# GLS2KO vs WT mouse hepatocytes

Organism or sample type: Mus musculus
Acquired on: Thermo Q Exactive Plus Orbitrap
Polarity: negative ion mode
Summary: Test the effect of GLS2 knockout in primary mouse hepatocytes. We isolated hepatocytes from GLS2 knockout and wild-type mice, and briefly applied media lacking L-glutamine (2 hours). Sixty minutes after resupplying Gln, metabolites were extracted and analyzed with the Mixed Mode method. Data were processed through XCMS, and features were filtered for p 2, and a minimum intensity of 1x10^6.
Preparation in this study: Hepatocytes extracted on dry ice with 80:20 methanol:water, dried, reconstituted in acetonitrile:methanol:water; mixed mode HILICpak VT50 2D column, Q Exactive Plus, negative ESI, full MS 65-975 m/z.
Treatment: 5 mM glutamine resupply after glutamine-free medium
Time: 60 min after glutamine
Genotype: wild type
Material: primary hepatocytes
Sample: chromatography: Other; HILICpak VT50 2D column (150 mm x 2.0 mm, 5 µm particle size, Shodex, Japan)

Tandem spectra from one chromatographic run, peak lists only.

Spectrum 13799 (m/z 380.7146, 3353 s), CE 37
<pre>
126.9052 100.00
380.7151 12.37
</pre>

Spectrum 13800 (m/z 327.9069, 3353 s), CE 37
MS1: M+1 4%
<pre>
126.9052 100.00
</pre>

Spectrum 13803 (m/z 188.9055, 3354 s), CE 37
<pre>
53.0046 41.80
55.6410 40.84
72.4260 96.48
76.8660 40.16
126.9051 100.00
143.8990 53.22
153.2925 47.95
</pre>

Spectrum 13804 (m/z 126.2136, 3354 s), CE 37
<pre>
51.5608 35.30
73.0831 52.83
73.8946 38.38
76.2398 36.35
80.6651 37.06
82.8412 41.67
126.2111 100.00
</pre>

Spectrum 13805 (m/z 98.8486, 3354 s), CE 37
<pre>
82.9543 100.00
</pre>

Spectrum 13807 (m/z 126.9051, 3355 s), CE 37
<pre>
126.9051 100.00
</pre>

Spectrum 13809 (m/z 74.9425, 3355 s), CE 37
<pre>
72.9931 100.00
</pre>

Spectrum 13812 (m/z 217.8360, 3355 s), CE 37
<pre>
56.5733 3.51
63.0690 3.10
72.4160 4.92
76.4459 3.49
87.8511 3.24
90.4548 3.33
106.6400 3.95
126.9053 45.24
196.3801 3.53
217.8360 100.00
</pre>

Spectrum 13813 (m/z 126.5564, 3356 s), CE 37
<pre>
126.9051 100.00
</pre>

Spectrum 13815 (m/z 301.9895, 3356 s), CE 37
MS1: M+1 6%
<pre>
102.0561 3.23
126.9051 100.00
</pre>

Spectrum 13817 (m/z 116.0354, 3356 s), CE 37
<pre>
53.8987 52.25
89.0146 100.00
101.1224 48.29
116.0343 60.40
</pre>

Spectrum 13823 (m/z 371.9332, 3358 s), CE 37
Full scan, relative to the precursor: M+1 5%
<pre>
126.9052 100.00
</pre>

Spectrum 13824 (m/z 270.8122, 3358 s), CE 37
<pre>
70.8296 4.31
126.9051 100.00
</pre>

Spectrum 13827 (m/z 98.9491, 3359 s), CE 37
<pre>
82.9543 4.02
98.9491 100.00
</pre>

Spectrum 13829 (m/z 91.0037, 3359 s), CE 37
<pre>
55.0850 86.43
73.7686 100.00
</pre>

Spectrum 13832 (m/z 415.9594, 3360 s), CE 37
<pre>
63.6165 3.16
78.6015 3.68
117.0954 3.05
123.5061 3.04
126.9051 100.00
148.3222 3.17
206.4606 3.19
</pre>

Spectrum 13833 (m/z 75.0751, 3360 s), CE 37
<pre>
72.9931 100.00
</pre>

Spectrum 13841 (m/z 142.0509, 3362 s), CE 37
<pre>
50.6516 77.93
56.1276 90.87
77.7955 91.31
78.0772 100.00
94.8505 73.49
99.1578 75.39
99.3720 86.96
</pre>

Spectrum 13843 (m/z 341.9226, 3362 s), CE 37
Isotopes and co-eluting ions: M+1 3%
<pre>
126.9051 100.00
</pre>

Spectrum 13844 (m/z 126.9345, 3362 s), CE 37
<pre>
126.9052 100.00
127.0496 0.57
</pre>

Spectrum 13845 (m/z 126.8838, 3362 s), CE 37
<pre>
126.9052 100.00
127.0515 0.72
</pre>

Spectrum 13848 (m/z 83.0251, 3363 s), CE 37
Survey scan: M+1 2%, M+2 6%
<pre>
59.8169 4.92
71.2538 4.93
71.2572 24.32
83.0253 100.00
</pre>

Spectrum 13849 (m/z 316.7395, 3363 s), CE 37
<pre>
73.1061 1.92
126.9051 17.46
262.7372 1.88
316.7399 100.00
</pre>

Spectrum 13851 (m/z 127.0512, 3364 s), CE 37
<pre>
126.9052 100.00
</pre>

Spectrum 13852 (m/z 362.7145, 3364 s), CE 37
<pre>
53.0247 6.16
95.9133 6.48
125.0516 7.47
126.9050 84.28
152.0605 6.58
239.2494 6.79
353.1518 6.35
354.9985 7.31
362.7155 100.00
</pre>

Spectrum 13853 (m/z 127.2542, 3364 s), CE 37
<pre>
126.9052 100.00
127.0481 0.51
</pre>

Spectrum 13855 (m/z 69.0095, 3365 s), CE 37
<pre>
50.2668 15.30
52.3231 15.97
61.6956 15.38
69.0095 100.00
</pre>

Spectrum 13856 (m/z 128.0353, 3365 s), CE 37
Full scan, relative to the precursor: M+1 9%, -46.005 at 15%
<pre>
54.2036 20.94
71.0592 89.94
101.7729 17.76
113.5205 17.02
116.7893 16.89
128.0354 100.00
</pre>

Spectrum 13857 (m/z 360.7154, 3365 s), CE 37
<pre>
107.0871 6.12
126.9050 70.70
195.1164 6.27
278.0596 4.88
360.7165 100.00
</pre>

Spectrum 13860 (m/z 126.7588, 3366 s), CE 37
<pre>
126.9051 100.00
127.0496 0.81
</pre>

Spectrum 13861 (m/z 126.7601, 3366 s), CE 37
<pre>
126.9052 100.00
127.0516 1.00
</pre>

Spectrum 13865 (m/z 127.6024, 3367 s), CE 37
<pre>
57.7301 94.39
71.5821 85.65
95.7720 96.87
98.5446 89.64
98.9325 86.57
110.2632 100.00
</pre>

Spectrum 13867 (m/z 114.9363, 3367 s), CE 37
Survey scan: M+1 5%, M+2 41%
<pre>
60.6190 2.12
72.1223 4.44
76.4917 2.49
78.0702 2.43
114.9361 100.00
</pre>

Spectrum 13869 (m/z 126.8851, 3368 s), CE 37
<pre>
126.9051 100.00
</pre>

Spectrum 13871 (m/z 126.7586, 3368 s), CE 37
<pre>
126.9050 100.00
</pre>

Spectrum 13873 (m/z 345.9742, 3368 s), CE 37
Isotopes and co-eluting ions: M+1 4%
<pre>
63.0437 9.08
71.3685 10.51
84.2155 10.17
86.2331 11.10
100.9460 100.00
185.7063 9.64
219.3404 9.67
288.4611 9.34
</pre>

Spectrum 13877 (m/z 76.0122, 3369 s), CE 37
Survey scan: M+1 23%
<pre>
51.0904 6.74
70.2334 6.03
70.6048 6.42
73.9960 6.79
76.0121 100.00
</pre>

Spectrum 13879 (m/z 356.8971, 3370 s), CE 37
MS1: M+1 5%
<pre>
126.9051 100.00
</pre>

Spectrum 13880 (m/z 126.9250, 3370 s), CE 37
<pre>
126.9051 100.00
127.0514 0.53
</pre>

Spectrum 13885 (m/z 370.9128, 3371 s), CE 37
<pre>
52.2041 4.53
69.8695 5.05
75.6036 4.41
87.8005 4.41
102.4235 4.18
119.8156 4.71
126.9051 100.00
229.6569 4.98
338.8676 5.98
</pre>

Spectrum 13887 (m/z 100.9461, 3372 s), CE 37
<pre>
84.9513 3.68
100.9462 100.00
</pre>

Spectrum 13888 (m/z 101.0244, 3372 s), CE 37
<pre>
84.9514 100.00
</pre>

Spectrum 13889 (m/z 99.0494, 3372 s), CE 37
<pre>
82.9542 100.00
99.0480 19.38
</pre>

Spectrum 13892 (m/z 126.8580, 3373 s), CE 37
<pre>
126.9052 100.00
127.0495 0.88
</pre>

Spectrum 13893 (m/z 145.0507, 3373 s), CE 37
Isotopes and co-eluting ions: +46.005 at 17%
<pre>
99.3651 100.00
</pre>

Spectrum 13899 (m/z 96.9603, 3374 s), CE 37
<pre>
50.4066 3.34
50.9757 3.50
55.7940 2.62
71.5008 6.55
71.5049 5.07
79.9574 6.27
96.9602 100.00
</pre>

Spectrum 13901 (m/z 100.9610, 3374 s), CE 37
<pre>
84.9513 100.00
</pre>

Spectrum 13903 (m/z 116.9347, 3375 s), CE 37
<pre>
73.0297 38.38
116.9351 100.00
</pre>

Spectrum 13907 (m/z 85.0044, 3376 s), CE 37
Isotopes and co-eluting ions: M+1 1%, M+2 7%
<pre>
51.3979 4.86
53.6784 4.82
57.9932 6.17
72.3521 7.70
75.2333 3.87
85.0045 100.00
</pre>

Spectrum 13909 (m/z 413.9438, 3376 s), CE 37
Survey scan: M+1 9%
<pre>
52.1526 3.92
53.3324 3.43
126.9052 100.00
235.3740 3.61
</pre>

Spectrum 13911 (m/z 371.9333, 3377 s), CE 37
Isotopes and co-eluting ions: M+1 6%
<pre>
126.9052 100.00
</pre>
